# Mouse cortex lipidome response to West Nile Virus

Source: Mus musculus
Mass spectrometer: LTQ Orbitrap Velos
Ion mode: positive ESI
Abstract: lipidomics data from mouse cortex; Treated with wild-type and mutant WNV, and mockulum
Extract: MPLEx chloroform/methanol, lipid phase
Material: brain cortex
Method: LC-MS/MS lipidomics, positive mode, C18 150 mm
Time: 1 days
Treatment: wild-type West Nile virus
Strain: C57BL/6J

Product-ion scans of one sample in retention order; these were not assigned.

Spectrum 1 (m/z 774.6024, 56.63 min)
184.0174 <11>, 386.2278 <19>, 509.2859 <6>, 633.5662 <14>, 651.5094 <9>, 731.5433 <100>, 732.5323 <4>

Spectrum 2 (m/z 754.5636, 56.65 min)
364.2464 <96>, 365.2460 <100>, 366.2312 <32>, 389.2838 <33>, 390.2777 <53>, 391.2635 <24>, 613.6343 <6>, 735.5486 <25>, 736.5347 <25>, 754.5563 <6>

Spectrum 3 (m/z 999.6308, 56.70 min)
184.1116 <3>, 220.0884 <26>, 232.0883 <28>, 275.1304 <6>, 293.1411 <6>, 330.0652 <100>, 341.3043 <5>, 373.1071 <77>

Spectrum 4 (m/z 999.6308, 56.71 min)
232.0948 <8>, 330.0347 <39>, 373.0954 <100>, 374.1318 <4>, 627.6252 <6>, 956.5840 <17>, 957.6427 <4>

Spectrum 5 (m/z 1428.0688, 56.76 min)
364.2089 <23>, 389.4450 <12>, 535.6226 <6>, 611.6693 <17>, 676.5908 <9>, 752.6449 <100>, 753.5712 <6>, 898.8434 <22>, 975.1531 <9>, 1369.3102 <6>

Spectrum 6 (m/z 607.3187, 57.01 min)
223.0516 <8>, 224.0548 <7>, 279.1143 <33>, 280.1176 <46>, 281.1201 <24>, 297.1247 <6>, 298.1280 <8>, 495.1956 <8>, 551.2574 <5>, 607.3213 <100>

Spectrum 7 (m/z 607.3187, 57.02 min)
279.0757 <42>, 280.0457 <61>, 281.1901 <39>, 298.2024 <30>, 335.1942 <27>, 336.2549 <53>, 337.1597 <34>, 495.2041 <52>, 550.3600 <26>, 551.2766 <100>

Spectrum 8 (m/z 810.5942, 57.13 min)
264.2111 <3>, 384.3655 <2>, 618.6744 <5>, 627.5368 <9>, 630.6426 <100>, 631.3693 <3>, 632.6270 <11>, 648.6726 <43>, 751.5054 <54>, 752.1680 <3>

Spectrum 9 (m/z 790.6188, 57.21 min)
184.0151 <100>, 185.0147 <25>, 186.0326 <11>

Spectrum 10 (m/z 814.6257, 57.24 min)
183.9872 <100>, 550.4235 <3>, 631.5825 <2>, 673.4669 <2>, 674.5383 <4>, 691.5369 <7>, 754.5277 <10>, 755.5669 <21>, 771.5156 <23>, 814.6321 <11>

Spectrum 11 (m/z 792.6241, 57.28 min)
124.9997 <3>, 164.0081 <2>, 184.0730 <100>, 185.0768 <40>, 186.0774 <46>, 187.0809 <9>, 651.5311 <3>

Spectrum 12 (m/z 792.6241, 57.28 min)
184.0147 <100>, 185.0148 <54>, 186.0621 <58>, 187.0603 <17>, 188.1519 <3>, 527.4727 <3>, 607.7537 <2>, 651.5668 <85>, 749.5688 <27>, 774.8087 <2>

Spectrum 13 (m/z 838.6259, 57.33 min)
184.0433 <100>, 329.8671 <17>, 391.0412 <11>, 506.2982 <8>, 599.1479 <5>, 655.6484 <4>, 778.5441 <19>, 784.6398 <5>, 819.1727 <17>, 820.7545 <13>

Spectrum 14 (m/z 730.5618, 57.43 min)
95.0854 <5>, 97.1009 <4>, 292.3001 <5>, 293.3009 <6>, 339.2887 <62>, 340.2920 <100>, 341.2946 <60>, 390.2756 <10>, 391.2800 <12>, 392.2830 <6>

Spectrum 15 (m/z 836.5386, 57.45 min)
651.5669 <31>, 653.6418 <21>, 656.7174 <4>, 777.5616 <100>, 778.3076 <3>

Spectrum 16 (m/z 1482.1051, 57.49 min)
339.2421 <23>, 390.2470 <41>, 392.2974 <56>, 728.6423 <60>, 729.6317 <100>, 730.6533 <33>, 752.6954 <24>, 753.8090 <91>, 754.5892 <79>, 1002.7086 <21>

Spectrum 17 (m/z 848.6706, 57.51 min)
584.2733 <47>, 617.5013 <16>, 668.7681 <23>, 735.4208 <26>, 750.1022 <56>, 776.8304 <40>, 789.7931 <54>, 812.3625 <66>, 820.6140 <32>, 831.1475 <100>

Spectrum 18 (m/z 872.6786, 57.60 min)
231.1613 <24>, 246.1726 <27>, 515.4486 <100>, 588.2920 <78>, 616.5023 <54>, 668.5112 <33>, 749.5673 <24>, 810.9633 <31>, 813.7606 <90>, 814.3876 <22>

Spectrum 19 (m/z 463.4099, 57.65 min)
97.1013 <6>, 109.1005 <6>, 133.0597 <4>, 176.9923 <14>, 198.9676 <4>, 273.0310 <4>, 300.8985 <5>, 308.7738 <5>, 325.2904 <5>, 463.4108 <100>

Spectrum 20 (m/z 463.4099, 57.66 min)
143.1615 <11>, 169.1207 <22>, 196.9263 <15>, 291.2594 <57>, 365.4443 <39>, 441.3434 <10>, 446.3148 <100>

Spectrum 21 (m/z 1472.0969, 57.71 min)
361.2557 <7>, 392.2498 <24>, 579.5441 <88>, 611.6019 <6>, 720.5247 <49>, 734.6285 <3>, 751.5615 <4>, 752.5645 <100>, 970.7603 <24>, 1331.0696 <3>

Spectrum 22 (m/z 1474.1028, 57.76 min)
392.3214 <47>, 579.5380 <65>, 580.5863 <94>, 581.5990 <34>, 720.6176 <40>, 721.5718 <40>, 722.5947 <31>, 752.5088 <59>, 753.5994 <100>, 754.6307 <77>

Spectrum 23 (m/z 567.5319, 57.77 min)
275.1217 <3>, 495.5112 <2>, 511.2546 <100>, 512.2020 <7>, 521.4197 <4>

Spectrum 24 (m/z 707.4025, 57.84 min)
184.0825 <4>, 321.9633 <37>, 351.3069 <100>, 371.0660 <4>, 587.7733 <3>, 609.5063 <11>, 688.9220 <4>, 689.7378 <11>, 690.3705 <57>

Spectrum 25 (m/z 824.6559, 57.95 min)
124.9997 <5>, 184.0730 <100>, 185.0768 <12>, 186.0777 <6>, 252.2682 <8>, 264.2682 <40>, 278.2827 <3>, 282.2787 <4>, 655.5427 <3>

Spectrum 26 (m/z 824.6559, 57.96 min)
184.0144 <4>, 264.2181 <3>, 398.3755 <5>, 632.6258 <6>, 644.7491 <100>, 645.6458 <5>, 646.6926 <8>, 662.7217 <35>

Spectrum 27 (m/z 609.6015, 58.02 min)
282.3126 <38>, 310.3283 <37>, 325.3084 <7>, 353.4217 <11>, 355.1399 <79>, 519.8199 <7>, 537.6002 <9>, 551.6816 <100>, 577.4081 <7>, 591.5516 <83>

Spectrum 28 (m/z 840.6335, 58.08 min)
184.0098 <100>, 184.9810 <4>, 186.1359 <3>, 508.4141 <3>, 554.5968 <3>, 556.3951 <8>, 633.7466 <3>, 655.6086 <18>, 742.6721 <3>, 764.6943 <4>

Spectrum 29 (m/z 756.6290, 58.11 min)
365.2141 <9>, 391.2840 <9>, 573.4847 <15>, 576.7236 <7>, 613.6646 <9>, 614.5819 <11>, 615.5710 <100>, 697.5698 <96>, 738.6801 <42>, 739.6641 <8>

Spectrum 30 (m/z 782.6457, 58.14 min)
124.9996 <5>, 146.9815 <7>, 184.0730 <100>, 250.2520 <3>, 251.2560 <3>, 262.2526 <19>, 263.2558 <19>, 264.2581 <5>

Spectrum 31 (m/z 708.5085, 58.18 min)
495.2649 <25>, 496.2683 <49>, 551.3280 <32>, 552.3311 <100>, 607.3901 <13>, 608.3932 <74>, 664.4559 <19>

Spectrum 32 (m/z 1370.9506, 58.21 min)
686.8820 <9>, 731.3744 <15>, 744.2990 <11>, 877.7507 <23>, 1124.0760 <23>, 1251.8320 <100>, 1276.1891 <25>, 1334.8396 <16>, 1339.3390 <18>, 1355.4086 <26>

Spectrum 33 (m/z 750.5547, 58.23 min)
364.3140 <4>, 390.3149 <5>, 605.8740 <3>, 606.5955 <17>, 607.5968 <37>, 608.5885 <100>, 609.6072 <53>, 610.3081 <3>, 663.4442 <6>, 707.6357 <5>

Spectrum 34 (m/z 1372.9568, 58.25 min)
623.5829 <38>, 722.1740 <18>, 762.4498 <24>, 769.4853 <44>, 770.5291 <21>, 808.5970 <100>, 998.6138 <25>, 1079.8723 <36>, 1340.8140 <27>, 1354.1631 <49>

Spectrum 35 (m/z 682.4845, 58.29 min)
161.1219 <20>, 239.1752 <26>, 297.2217 <24>, 311.1324 <28>, 436.3595 <22>, 495.5703 <19>, 541.1625 <21>, 646.8463 <23>, 664.5116 <39>, 682.4881 <100>

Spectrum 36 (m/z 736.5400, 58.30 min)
269.0418 <75>, 293.3552 <75>, 402.0471 <86>, 565.6251 <91>, 576.5603 <57>, 582.5718 <100>, 617.6383 <58>, 639.6025 <54>, 662.4708 <45>, 720.5615 <91>

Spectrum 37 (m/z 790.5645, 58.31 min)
124.9997 <3>, 184.0730 <100>, 185.0768 <21>, 186.0773 <8>, 308.3306 <2>, 385.2734 <10>, 406.3089 <3>

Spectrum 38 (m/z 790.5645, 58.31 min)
183.9641 <31>, 185.1206 <6>, 385.2502 <12>, 406.2706 <34>, 506.3513 <9>, 605.4569 <11>, 649.5844 <14>, 747.5939 <17>, 772.5748 <13>, 790.5620 <100>

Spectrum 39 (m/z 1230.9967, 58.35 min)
488.0981 <38>, 568.6388 <25>, 578.3694 <22>, 580.2213 <32>, 604.3162 <44>, 607.3572 <30>, 637.4475 <27>, 1022.0098 <38>, 1210.7751 <26>, 1212.8066 <100>

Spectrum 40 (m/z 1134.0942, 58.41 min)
488.4605 <35>, 489.1568 <42>, 658.7144 <56>, 823.1133 <41>, 1059.9657 <47>, 1071.8826 <38>, 1072.9164 <29>, 1097.8060 <33>, 1115.7958 <100>, 1116.8068 <36>

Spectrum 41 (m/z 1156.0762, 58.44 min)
505.3848 <18>, 521.3818 <19>, 528.3343 <15>, 529.3497 <22>, 545.0707 <19>, 588.6501 <44>, 589.7108 <100>, 590.6094 <73>, 1114.2440 <21>, 1139.0225 <15>

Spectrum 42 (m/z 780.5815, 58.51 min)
262.2481 <9>, 388.3538 <14>, 390.3784 <22>, 391.4005 <12>, 392.3821 <21>, 393.3676 <35>, 600.5991 <100>, 602.6027 <16>, 618.6526 <76>, 762.7152 <12>

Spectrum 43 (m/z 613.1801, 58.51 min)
149.0446 <33>, 221.0838 <31>, 222.0844 <23>, 285.0089 <27>, 286.0088 <25>, 287.0064 <25>, 355.0694 <40>, 356.0695 <83>, 357.0669 <100>, 358.0669 <97>

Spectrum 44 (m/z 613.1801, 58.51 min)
266.3292 <4>, 279.2531 <5>, 356.0819 <14>, 357.2248 <18>, 358.0642 <21>, 450.5125 <4>, 550.6339 <18>, 568.5311 <36>, 594.6797 <42>, 595.7341 <100>

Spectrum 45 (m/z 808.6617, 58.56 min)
146.9810 <2>, 184.0730 <100>, 185.0766 <13>, 186.0778 <8>, 252.2685 <3>, 264.2682 <26>

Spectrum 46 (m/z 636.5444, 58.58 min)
313.2640 <17>, 314.3655 <27>, 315.2676 <20>, 339.9886 <17>, 572.6524 <40>, 580.3550 <16>, 581.2636 <13>, 601.4807 <15>, 618.6149 <76>, 619.4985 <100>

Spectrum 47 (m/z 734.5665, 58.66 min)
184.0039 <100>, 184.9034 <3>, 465.3051 <3>, 466.3123 <2>, 478.3909 <2>, 496.5342 <2>, 593.7048 <2>, 635.6528 <3>, 636.6716 <7>, 716.0168 <2>

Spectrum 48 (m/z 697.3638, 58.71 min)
249.1340 <19>, 305.1987 <9>, 311.3305 <100>, 323.2306 <8>, 386.3824 <21>, 391.3350 <10>, 552.7069 <18>, 577.5366 <9>, 584.5865 <13>, 598.5438 <13>

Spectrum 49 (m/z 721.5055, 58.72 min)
95.0854 <5>, 108.9795 <3>, 123.1166 <4>, 184.0728 <100>, 185.0764 <7>, 191.9380 <3>, 271.2578 <3>, 484.2488 <3>, 528.2913 <3>, 580.5363 <22>

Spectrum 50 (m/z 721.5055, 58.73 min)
184.0567 <18>, 422.4474 <3>, 579.5253 <3>, 580.6235 <100>, 606.5662 <5>, 623.4604 <3>, 661.5914 <2>, 702.5718 <5>, 703.7543 <3>, 713.8466 <2>

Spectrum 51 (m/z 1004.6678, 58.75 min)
219.1359 <26>, 384.1772 <21>, 550.3674 <25>, 568.3398 <29>, 786.5625 <51>, 834.5975 <20>, 836.4979 <18>, 892.5032 <23>, 948.5764 <100>, 986.9012 <17>

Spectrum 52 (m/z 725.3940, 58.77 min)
351.1313 <29>, 412.3741 <20>, 427.4073 <19>, 459.4772 <20>, 534.3557 <27>, 601.4717 <30>, 627.5533 <48>, 667.2360 <22>, 681.5879 <100>, 682.4659 <30>

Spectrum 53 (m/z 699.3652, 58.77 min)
305.3556 <15>, 306.3199 <7>, 323.3197 <85>, 324.2936 <26>, 325.3701 <46>, 340.0125 <14>, 341.0364 <9>, 342.0997 <22>, 681.3634 <15>, 682.3422 <100>

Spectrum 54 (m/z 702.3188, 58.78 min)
311.2945 <5>, 313.2315 <10>, 325.3833 <3>, 339.2946 <22>, 364.2249 <100>, 367.4016 <2>, 390.2557 <63>, 392.2900 <12>, 684.4720 <41>, 685.4875 <7>

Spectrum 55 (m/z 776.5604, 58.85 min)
183.8975 <17>, 385.2084 <7>, 392.3356 <12>, 395.2465 <6>, 414.3155 <11>, 483.2761 <11>, 552.5541 <6>, 635.6331 <11>, 733.5308 <100>, 758.6118 <12>

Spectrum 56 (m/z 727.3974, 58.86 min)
444.2956 <14>, 546.5492 <21>, 602.3892 <45>, 603.5276 <29>, 628.7346 <100>, 629.5520 <60>, 683.5673 <49>, 684.5709 <34>, 708.8977 <17>, 709.6898 <30>

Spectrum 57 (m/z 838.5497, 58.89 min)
653.6389 <3>, 658.7142 <100>, 659.7986 <2>, 660.7684 <12>, 676.6903 <57>, 677.6320 <2>, 740.6572 <2>, 751.7480 <2>, 820.7456 <4>

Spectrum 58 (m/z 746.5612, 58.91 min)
183.9700 <56>, 444.1282 <27>, 505.6096 <20>, 508.4916 <30>, 519.2258 <30>, 605.4882 <100>, 649.5540 <35>, 690.1750 <29>, 728.7292 <21>, 729.6332 <20>

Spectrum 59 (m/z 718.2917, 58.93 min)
184.0289 <33>, 378.2715 <29>, 379.2119 <28>, 393.3391 <8>, 577.5335 <100>, 578.3853 <8>, 658.6552 <8>, 699.6082 <23>, 700.6399 <21>, 701.6621 <10>

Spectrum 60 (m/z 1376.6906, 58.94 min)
619.6860 <69>, 750.5603 <81>, 1253.9606 <66>, 1289.2164 <58>, 1296.9941 <59>, 1316.3947 <100>, 1323.2220 <51>, 1334.1420 <50>, 1358.0127 <88>, 1358.8760 <97>

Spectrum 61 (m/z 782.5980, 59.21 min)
389.2955 <19>, 390.3065 <32>, 391.3102 <23>, 392.2804 <59>, 393.2755 <82>, 394.2949 <46>, 641.6003 <100>, 723.4895 <28>, 764.5989 <37>, 782.5985 <55>

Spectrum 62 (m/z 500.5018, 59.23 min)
134.9995 <37>, 150.1072 <17>, 249.1697 <47>, 280.3495 <30>, 375.7832 <28>, 392.1322 <100>, 410.1849 <15>, 413.2501 <10>, 444.3252 <37>, 491.1293 <18>

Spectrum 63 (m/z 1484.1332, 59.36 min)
389.3036 <22>, 392.2245 <52>, 393.2307 <18>, 640.6034 <12>, 704.5823 <16>, 705.5760 <17>, 780.5957 <92>, 781.5778 <100>, 955.9072 <16>, 1031.8547 <12>

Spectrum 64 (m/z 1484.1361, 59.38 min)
389.2356 <14>, 392.2370 <35>, 563.6309 <6>, 639.6192 <9>, 704.5881 <17>, 779.5415 <4>, 780.5919 <100>, 781.4331 <4>, 954.8325 <11>, 1030.8855 <12>

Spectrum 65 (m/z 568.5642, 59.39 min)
387.4373 <6>, 469.3976 <5>, 496.3696 <9>, 550.6791 <100>, 568.5568 <61>

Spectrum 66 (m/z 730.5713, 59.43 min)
364.2544 <100>, 367.3356 <32>, 392.2646 <6>, 418.2875 <9>, 712.5875 <16>

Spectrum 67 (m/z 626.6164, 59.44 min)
339.2990 <81>, 341.4152 <25>, 444.2003 <15>, 495.5349 <16>, 555.7501 <18>, 563.7585 <31>, 581.6995 <100>, 608.9143 <43>, 609.6848 <28>, 617.7237 <19>

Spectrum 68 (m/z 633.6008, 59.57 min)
193.1681 <14>, 265.3028 <38>, 267.2542 <21>, 275.2531 <36>, 293.2074 <100>, 349.3853 <28>, 559.6708 <16>, 575.6506 <13>, 603.6728 <20>, 615.6292 <88>

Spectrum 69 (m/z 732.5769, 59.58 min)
184.0729 <100>, 339.2885 <11>, 340.2921 <20>, 341.2956 <11>, 364.2583 <6>, 365.2639 <10>, 366.2661 <5>, 367.3201 <35>, 368.3233 <65>, 369.3261 <47>

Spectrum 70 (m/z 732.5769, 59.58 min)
184.0116 <26>, 364.2354 <63>, 365.2015 <55>, 366.3476 <19>, 368.4196 <13>, 392.4242 <28>, 394.3728 <18>, 659.5405 <14>, 713.6606 <100>, 714.6641 <49>

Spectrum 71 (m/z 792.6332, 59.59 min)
183.9642 <100>, 184.9688 <30>, 185.9830 <11>, 651.6174 <43>, 749.6007 <2>

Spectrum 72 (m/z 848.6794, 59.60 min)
126.8994 <4>, 167.9793 <31>, 184.0729 <100>, 185.9890 <6>, 318.3126 <4>, 351.2198 <4>, 474.9361 <4>, 513.7185 <3>, 805.5048 <6>, 830.1100 <4>

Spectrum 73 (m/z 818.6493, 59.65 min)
184.0017 <100>, 184.9951 <29>, 186.0959 <10>, 633.5629 <4>, 677.5983 <4>, 775.5977 <12>

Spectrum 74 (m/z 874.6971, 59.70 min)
435.3607 <15>, 689.6572 <51>, 691.2623 <13>, 787.5089 <25>, 814.5017 <100>, 815.6910 <35>, 818.5859 <14>, 856.0796 <14>, 856.7092 <15>, 857.5905 <15>

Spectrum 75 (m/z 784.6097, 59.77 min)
95.0852 <3>, 120.9667 <3>, 146.9814 <23>, 184.0728 <100>, 185.0764 <8>, 207.9974 <7>, 359.3117 <5>, 579.5307 <13>, 601.5150 <14>, 643.5919 <27>

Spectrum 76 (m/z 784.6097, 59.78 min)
184.0091 <15>, 382.4346 <16>, 487.2808 <31>, 602.6785 <15>, 604.6439 <41>, 622.8524 <22>, 643.4143 <100>, 644.6224 <15>, 686.6428 <62>, 725.6182 <67>

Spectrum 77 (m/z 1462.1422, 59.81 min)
339.3112 <14>, 392.1703 <38>, 393.3060 <30>, 590.6247 <16>, 591.6873 <13>, 730.6423 <61>, 731.5797 <100>, 732.6635 <57>, 981.8630 <27>, 982.9176 <34>

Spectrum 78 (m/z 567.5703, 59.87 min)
281.2910 <49>, 282.2425 <72>, 283.2437 <51>, 300.2191 <21>, 309.2913 <32>, 310.2884 <100>, 311.2651 <56>, 328.3420 <32>, 329.3028 <18>, 549.5997 <28>

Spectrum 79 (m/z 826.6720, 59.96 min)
184.0883 <14>, 442.3804 <9>, 684.7167 <7>, 685.7495 <73>, 703.5363 <6>, 767.6414 <8>, 783.6146 <100>, 784.5851 <13>, 785.4835 <6>, 818.2330 <7>

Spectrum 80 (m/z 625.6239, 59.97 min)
221.0666 <5>, 222.1138 <3>, 285.2462 <3>, 296.0985 <9>, 339.2463 <33>, 369.1174 <7>, 566.6797 <19>, 567.5367 <100>, 589.6022 <4>, 607.6670 <42>

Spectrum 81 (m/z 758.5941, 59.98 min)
281.0403 <7>, 367.3802 <16>, 368.3764 <22>, 369.3176 <16>, 390.2856 <53>, 391.2740 <100>, 392.3221 <44>, 503.1482 <7>, 617.5880 <37>, 740.5406 <42>

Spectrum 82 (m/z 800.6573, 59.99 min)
167.9790 <5>, 176.8129 <5>, 184.0729 <100>, 310.3199 <5>, 316.2859 <5>, 318.2788 <5>, 320.7584 <6>, 328.9497 <5>, 565.5520 <6>, 720.4304 <5>

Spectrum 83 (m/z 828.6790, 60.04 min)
183.9831 <6>, 648.7179 <5>, 685.6361 <8>, 686.6993 <6>, 687.6034 <39>, 705.6177 <5>, 769.5823 <8>, 785.5706 <53>, 810.6923 <100>, 811.6602 <3>

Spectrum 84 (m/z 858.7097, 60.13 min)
120.9659 <15>, 184.0725 <13>, 207.9977 <98>, 252.2675 <20>, 264.2680 <100>, 590.5850 <15>, 602.5825 <50>, 620.5986 <14>, 651.5324 <13>, 673.5158 <34>

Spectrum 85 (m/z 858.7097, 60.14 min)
207.9884 <4>, 620.7748 <15>, 651.6266 <8>, 673.5929 <40>, 760.6191 <7>, 771.5984 <25>, 782.7080 <100>, 783.6604 <5>, 800.7242 <5>, 858.6981 <10>

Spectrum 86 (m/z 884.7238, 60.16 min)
182.8205 <6>, 184.0721 <8>, 252.2678 <17>, 258.8983 <5>, 264.2678 <100>, 282.2782 <9>, 549.0204 <6>, 602.5596 <10>, 616.6038 <9>, 628.6049 <32>

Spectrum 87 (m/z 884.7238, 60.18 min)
646.4821 <9>, 702.2089 <5>, 786.5277 <3>, 797.6409 <5>, 808.6536 <100>, 826.7450 <15>, 849.8209 <16>, 861.5074 <4>, 866.6177 <6>, 867.7538 <7>

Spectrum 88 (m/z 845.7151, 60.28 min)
184.0402 <40>, 402.3691 <28>, 466.3597 <20>, 467.4399 <53>, 506.4808 <100>, 507.3602 <56>, 610.7264 <18>, 722.7114 <24>, 802.5895 <21>, 827.6982 <40>

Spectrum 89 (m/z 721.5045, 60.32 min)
183.9772 <63>, 579.4753 <26>, 580.5469 <100>, 606.4348 <38>, 623.5623 <25>, 648.7324 <22>, 675.8392 <28>, 702.8665 <27>, 703.6920 <28>, 704.5127 <21>

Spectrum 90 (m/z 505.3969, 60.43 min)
223.2279 <7>, 245.2436 <7>, 252.9911 <10>, 283.3493 <9>, 335.3653 <13>, 413.2791 <8>, 433.4789 <10>, 476.7516 <11>, 487.5528 <100>, 488.4688 <11>

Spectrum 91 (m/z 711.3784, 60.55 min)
157.1090 <61>, 264.2787 <56>, 269.2097 <54>, 426.2896 <55>, 435.4186 <71>, 454.3482 <100>, 469.1359 <42>, 501.5406 <81>, 530.7778 <40>, 531.8026 <61>

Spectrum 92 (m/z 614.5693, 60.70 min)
262.2300 <5>, 264.2673 <3>, 265.2500 <3>, 266.3076 <2>, 301.1039 <1>, 376.3490 <1>, 584.5192 <3>, 596.5282 <14>, 597.4145 <3>, 614.5772 <100>

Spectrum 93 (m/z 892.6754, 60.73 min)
183.9880 <100>, 526.1820 <3>, 606.4310 <6>, 707.7498 <6>, 708.7319 <3>, 805.6553 <6>, 832.6251 <14>, 833.6010 <12>, 834.6276 <2>, 874.6082 <6>

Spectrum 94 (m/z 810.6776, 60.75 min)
124.9991 <5>, 146.9810 <9>, 184.0730 <100>, 185.0771 <12>, 207.9978 <7>, 262.2525 <13>, 263.2566 <14>, 594.2164 <4>, 628.5415 <5>, 713.4515 <7>

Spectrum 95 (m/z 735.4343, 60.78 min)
183.9946 <17>, 321.9632 <25>, 322.9578 <9>, 361.3748 <12>, 362.3398 <36>, 379.3793 <35>, 380.3204 <100>, 701.5632 <6>, 718.5017 <12>, 719.3961 <49>

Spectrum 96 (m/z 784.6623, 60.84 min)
146.9813 <20>, 184.0729 <100>, 185.0772 <8>, 207.9973 <7>, 264.2680 <19>, 265.2710 <17>, 266.2734 <4>, 392.3269 <4>, 579.5332 <7>, 601.5139 <10>

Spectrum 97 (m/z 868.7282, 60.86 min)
183.9922 <98>, 185.0887 <7>, 630.6841 <23>, 792.6843 <100>, 810.6929 <65>, 832.7089 <83>, 833.6597 <42>, 834.6643 <54>, 850.1062 <6>, 850.8040 <8>

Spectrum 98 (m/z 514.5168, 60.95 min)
199.1940 <43>, 269.2490 <18>, 332.2390 <18>, 406.4042 <56>, 409.2106 <21>, 469.1503 <28>, 478.5551 <100>, 496.7447 <29>, 497.5046 <25>, 505.5168 <32>

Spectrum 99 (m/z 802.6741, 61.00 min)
184.0618 <8>, 427.4253 <12>, 489.2882 <9>, 490.3269 <10>, 640.6478 <100>, 661.6818 <56>, 679.6709 <14>, 714.8619 <9>, 758.1003 <8>, 759.5156 <62>

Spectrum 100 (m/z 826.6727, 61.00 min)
116.0596 <1>, 146.9817 <5>, 167.1829 <2>, 184.0729 <56>, 252.7280 <1>, 299.0060 <1>, 300.1650 <1>, 416.4029 <1>, 629.6092 <1>, 826.6632 <100>

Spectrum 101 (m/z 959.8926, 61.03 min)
215.0715 <48>, 223.2699 <84>, 319.2510 <55>, 580.4399 <52>, 633.5971 <72>, 676.6069 <65>, 727.7103 <46>, 814.6665 <46>, 901.7136 <91>, 941.9253 <100>

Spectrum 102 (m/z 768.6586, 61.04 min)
252.2679 <13>, 253.2714 <11>, 264.2682 <100>, 265.2714 <97>, 266.2745 <30>, 282.2785 <11>, 283.2820 <10>, 588.5997 <4>, 590.6143 <5>, 606.6080 <4>

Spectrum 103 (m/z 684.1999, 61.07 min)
149.0446 <38>, 221.0839 <44>, 225.0425 <34>, 239.0943 <18>, 285.0090 <27>, 299.0610 <16>, 341.0170 <73>, 355.0692 <59>, 359.0277 <100>, 429.0881 <27>

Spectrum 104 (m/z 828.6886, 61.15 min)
124.9996 <3>, 184.0731 <100>, 185.0770 <12>

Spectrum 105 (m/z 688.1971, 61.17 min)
149.0445 <42>, 221.0838 <37>, 223.0804 <37>, 343.0148 <64>, 357.0666 <56>, 359.0331 <30>, 360.0280 <33>, 361.0251 <100>, 362.0255 <42>, 363.0230 <38>

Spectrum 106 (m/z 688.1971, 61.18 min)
339.8193 <64>, 344.1460 <44>, 349.3919 <74>, 360.3731 <50>, 431.0665 <58>, 432.2346 <100>, 434.0906 <60>, 548.5667 <43>, 651.6359 <38>, 670.5202 <73>

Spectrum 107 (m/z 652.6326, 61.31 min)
142.9843 <12>, 169.1107 <13>, 211.2104 <13>, 267.2047 <15>, 293.2607 <12>, 341.2881 <90>, 342.2738 <100>, 367.4002 <22>, 368.3192 <12>, 634.5771 <25>

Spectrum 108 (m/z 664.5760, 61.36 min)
288.2739 <4>, 341.2883 <13>, 342.2876 <21>, 343.2933 <18>, 552.3748 <14>, 607.4585 <12>, 608.4145 <100>, 629.5906 <14>, 646.7871 <18>, 647.5839 <54>

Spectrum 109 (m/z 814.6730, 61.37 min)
208.0104 <18>, 629.8165 <20>, 648.0513 <16>, 653.5433 <16>, 672.8439 <19>, 673.5858 <50>, 716.5441 <43>, 726.7968 <18>, 771.5826 <100>, 805.2244 <20>

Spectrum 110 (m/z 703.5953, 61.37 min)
184.0730 <33>, 314.2755 <9>, 339.2884 <10>, 340.2912 <10>, 352.3399 <8>, 364.9899 <7>, 470.9582 <7>, 524.3828 <7>, 685.4742 <15>, 703.5850 <100>

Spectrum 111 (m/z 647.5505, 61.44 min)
269.2043 <10>, 287.2914 <21>, 288.2112 <40>, 289.1766 <15>, 341.3282 <20>, 342.3298 <30>, 343.3224 <29>, 362.3668 <23>, 629.6217 <100>, 630.6638 <11>

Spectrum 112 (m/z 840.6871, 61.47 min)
184.0730 <100>, 207.9976 <73>, 295.8776 <13>, 336.2578 <12>, 341.3031 <20>, 394.3729 <12>, 530.6425 <12>, 655.5643 <64>, 656.8749 <14>, 659.4249 <13>

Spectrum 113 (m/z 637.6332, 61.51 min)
313.3569 <3>, 353.2714 <6>, 427.4269 <4>, 579.5520 <3>, 581.3493 <11>, 601.5782 <5>, 606.7037 <4>, 607.6054 <12>, 619.6429 <100>, 628.2594 <4>

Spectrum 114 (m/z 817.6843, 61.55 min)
183.9438 <100>, 184.9149 <10>, 592.8219 <5>, 631.7469 <7>, 632.6660 <14>, 676.5697 <6>, 719.5787 <34>, 761.8141 <3>, 774.6421 <16>, 799.6790 <19>

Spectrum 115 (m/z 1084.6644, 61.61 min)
259.0712 <12>, 461.1714 <13>, 479.2796 <8>, 819.3853 <11>, 926.7015 <12>, 928.2792 <13>, 1011.5632 <22>, 1024.8096 <9>, 1066.6931 <30>, 1067.6305 <100>

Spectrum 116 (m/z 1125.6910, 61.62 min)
475.2588 <5>, 499.2648 <3>, 843.5448 <6>, 869.6205 <4>, 899.4738 <41>, 955.5686 <100>, 956.5114 <6>, 1011.7242 <95>, 1067.7017 <38>, 1083.1927 <5>

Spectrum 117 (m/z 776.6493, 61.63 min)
183.9797 <100>, 336.2819 <5>, 385.3716 <5>, 392.2329 <26>, 441.1005 <3>, 510.2755 <3>, 635.9917 <4>, 678.5054 <5>, 733.5996 <6>, 758.6538 <17>

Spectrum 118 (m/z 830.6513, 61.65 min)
184.0140 <4>, 414.3451 <24>, 439.6570 <3>, 519.7952 <5>, 537.4904 <8>, 689.6519 <15>, 707.7262 <14>, 771.5210 <3>, 787.6738 <100>, 812.6746 <6>
